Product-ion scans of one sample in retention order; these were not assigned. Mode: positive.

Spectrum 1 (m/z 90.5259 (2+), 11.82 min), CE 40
56.9650 / 999
70.4919 / 715
88.4674 / 752
96.1194 / 770
108.1791 / 885
130.8611 / 763
154.6624 / 707

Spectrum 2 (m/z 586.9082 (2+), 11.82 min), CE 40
87.0441 / 165
89.0596 / 999
92.0828 / 155
101.0962 / 98
133.0860 / 149
540.9996 / 85
622.0333 / 91
773.3685 / 95
1031.2401 / 80
1162.7809 / 84

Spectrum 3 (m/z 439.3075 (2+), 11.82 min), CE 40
73.0285 / 142
89.0597 / 999
91.5451 / 139
105.8568 / 130
127.8120 / 138
148.8457 / 128
198.1566 / 138
290.7959 / 128
441.0508 / 140
754.1509 / 164

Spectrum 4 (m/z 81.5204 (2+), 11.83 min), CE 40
50.5921 / 150
54.0341 / 999
61.1859 / 194

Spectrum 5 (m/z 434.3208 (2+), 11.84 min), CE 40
77.0418 / 50
79.0209 / 42
87.0441 / 153
89.0597 / 999
91.0573 / 43
101.0961 / 269
103.0756 / 151
133.0861 / 154
145.1227 / 150
159.1384 / 50

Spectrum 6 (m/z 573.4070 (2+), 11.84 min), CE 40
87.0440 / 177
89.0596 / 999
92.0757 / 41
101.0962 / 169
103.0756 / 114
133.0857 / 239
145.1218 / 135
147.1018 / 70
177.1119 / 66
191.1284 / 70

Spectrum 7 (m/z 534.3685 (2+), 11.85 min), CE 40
87.0441 / 118
89.0595 / 999
92.0762 / 117
101.0961 / 78
133.0861 / 151
134.4677 / 71
290.1770 / 73
527.0605 / 79
585.2023 / 73
911.8072 / 77

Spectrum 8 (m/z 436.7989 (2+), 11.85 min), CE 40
89.0596 / 999
100.7503 / 413
123.9166 / 429
148.1353 / 418
450.8577 / 444
697.4305 / 718
741.4586 / 810
767.7737 / 485

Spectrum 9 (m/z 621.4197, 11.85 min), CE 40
59.0494 / 102
89.0595 / 107
149.8292 / 45
328.3543 / 53
332.2632 / 45
621.4166 / 999

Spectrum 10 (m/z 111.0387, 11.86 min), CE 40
56.9650 / 35
87.0040 / 724
88.0041 / 475
89.0021 / 130
92.0752 / 64
96.0094 / 165
97.0096 / 999
98.0077 / 134
106.0146 / 172
108.9584 / 45

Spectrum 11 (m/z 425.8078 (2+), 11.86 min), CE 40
87.0444 / 89
87.0803 / 138
89.0595 / 999
90.8339 / 89
101.0961 / 146
103.0753 / 197
115.1115 / 168
134.1409 / 97
145.1213 / 93
173.1528 / 104

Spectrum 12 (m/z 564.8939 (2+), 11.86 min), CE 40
78.6538 / 58
87.0441 / 73
89.0596 / 999
101.0960 / 99
133.0861 / 121
145.1225 / 86
159.1390 / 91
177.1121 / 74
486.3093 / 64
527.1063 / 59

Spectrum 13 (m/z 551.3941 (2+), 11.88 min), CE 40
87.0441 / 163
89.0596 / 999
101.0595 / 62
101.0961 / 171
103.0755 / 92
133.0855 / 223
145.1216 / 149
147.1017 / 77
177.1118 / 69
189.1480 / 76

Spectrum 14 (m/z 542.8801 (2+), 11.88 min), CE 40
83.0853 / 45
87.0441 / 63
89.0596 / 999
101.0964 / 196
103.0756 / 80
131.1074 / 48
133.0855 / 220
145.1220 / 66
177.1118 / 51
184.0734 / 62

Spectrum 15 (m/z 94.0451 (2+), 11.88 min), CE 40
59.5213 / 169
62.0240 / 34
68.5265 / 131
71.0291 / 999
71.5298 / 115
72.0278 / 67
80.0344 / 548
80.5348 / 77
82.5371 / 117
100.0243 / 41

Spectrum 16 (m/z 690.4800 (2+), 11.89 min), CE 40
101.0962 / 372
103.0756 / 354
133.0855 / 999
145.1221 / 905
147.1019 / 330
177.1129 / 337
191.1276 / 361
460.9620 / 216
1177.6978 / 238
1284.0338 / 261

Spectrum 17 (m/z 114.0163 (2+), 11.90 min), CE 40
59.5213 / 113
68.5265 / 101
71.0291 / 999
71.5295 / 56
74.0599 / 47
80.0343 / 480
82.5371 / 154
91.0007 / 52
99.0061 / 45
100.0062 / 44

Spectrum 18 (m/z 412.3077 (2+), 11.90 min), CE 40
59.0494 / 999
73.0284 / 60
87.0442 / 68
89.0595 / 982
101.0600 / 72
101.0965 / 245
103.0756 / 176
133.0856 / 178
159.1384 / 65
191.1282 / 86

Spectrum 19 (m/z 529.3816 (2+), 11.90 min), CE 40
87.0441 / 139
87.0803 / 60
89.0596 / 999
101.0960 / 182
103.0751 / 94
133.0857 / 201
145.1220 / 178
177.1119 / 72
189.1481 / 71
191.1277 / 60

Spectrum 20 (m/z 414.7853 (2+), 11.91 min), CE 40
59.0493 / 999
60.9926 / 205
89.0599 / 364
202.7093 / 195
237.7709 / 264
259.5178 / 212
546.7198 / 216
551.3331 / 230
609.3757 / 274
653.4119 / 246

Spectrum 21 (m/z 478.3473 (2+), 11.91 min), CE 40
87.0438 / 145
89.0596 / 999
92.0832 / 112
103.0755 / 143
133.0862 / 196
147.1012 / 121
206.2803 / 127
393.7493 / 114
693.1781 / 122
906.6945 / 118

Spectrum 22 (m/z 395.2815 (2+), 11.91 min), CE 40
57.0701 / 271
59.0494 / 999
67.0913 / 160
89.0596 / 919
90.0734 / 165
245.5859 / 162
259.6514 / 164
400.6407 / 170
531.3082 / 180
631.1964 / 182

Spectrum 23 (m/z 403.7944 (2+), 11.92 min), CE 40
57.0702 / 192
59.0494 / 999
89.0597 / 861
92.0753 / 181
97.5679 / 95
133.0862 / 105
159.1367 / 114
160.8777 / 93
603.1669 / 97
666.5825 / 94

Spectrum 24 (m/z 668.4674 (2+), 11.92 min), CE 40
101.0957 / 243
103.0750 / 229
131.1069 / 141
133.0859 / 999
145.1221 / 721
147.1016 / 140
177.1117 / 275
189.1480 / 160
239.6879 / 142
763.1508 / 169

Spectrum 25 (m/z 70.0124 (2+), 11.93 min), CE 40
69.0449 / 999
70.0289 / 54
70.0400 / 38
70.0482 / 66
70.0652 / 131

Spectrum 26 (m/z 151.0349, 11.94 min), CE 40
78.9987 / 25
87.0040 / 67
88.0043 / 732
97.0095 / 999
106.0147 / 148
111.0197 / 93
115.9639 / 258
116.9722 / 77
128.0194 / 28
133.9747 / 137

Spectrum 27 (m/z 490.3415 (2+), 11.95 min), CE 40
73.0286 / 86
87.0444 / 151
89.0596 / 999
98.0270 / 79
101.0961 / 77
103.0751 / 122
133.0861 / 148
136.2666 / 77
145.1213 / 91
160.6354 / 86

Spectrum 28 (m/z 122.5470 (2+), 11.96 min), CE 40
56.9651 / 797
58.5048 / 95
67.5100 / 372
70.0125 / 75
76.5151 / 358
79.0179 / 773
88.0231 / 999
90.5259 / 73
97.0286 / 98
99.5309 / 81

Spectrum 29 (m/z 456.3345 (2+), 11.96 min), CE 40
89.0594 / 999
92.0832 / 241
103.0755 / 157
115.1122 / 107
133.0854 / 185
159.1385 / 122
177.1131 / 123
602.7932 / 122
646.6978 / 106
886.4841 / 132

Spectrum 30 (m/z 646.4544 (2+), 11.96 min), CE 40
101.0599 / 165
101.0957 / 603
103.0751 / 520
133.0859 / 999
145.1220 / 440
147.1019 / 156
159.1383 / 154
177.1116 / 380
189.1480 / 208
191.1275 / 125

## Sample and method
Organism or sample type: Canis lupus familiaris
Acquired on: Thermo Q Exactive Orbitrap
Material: serum
This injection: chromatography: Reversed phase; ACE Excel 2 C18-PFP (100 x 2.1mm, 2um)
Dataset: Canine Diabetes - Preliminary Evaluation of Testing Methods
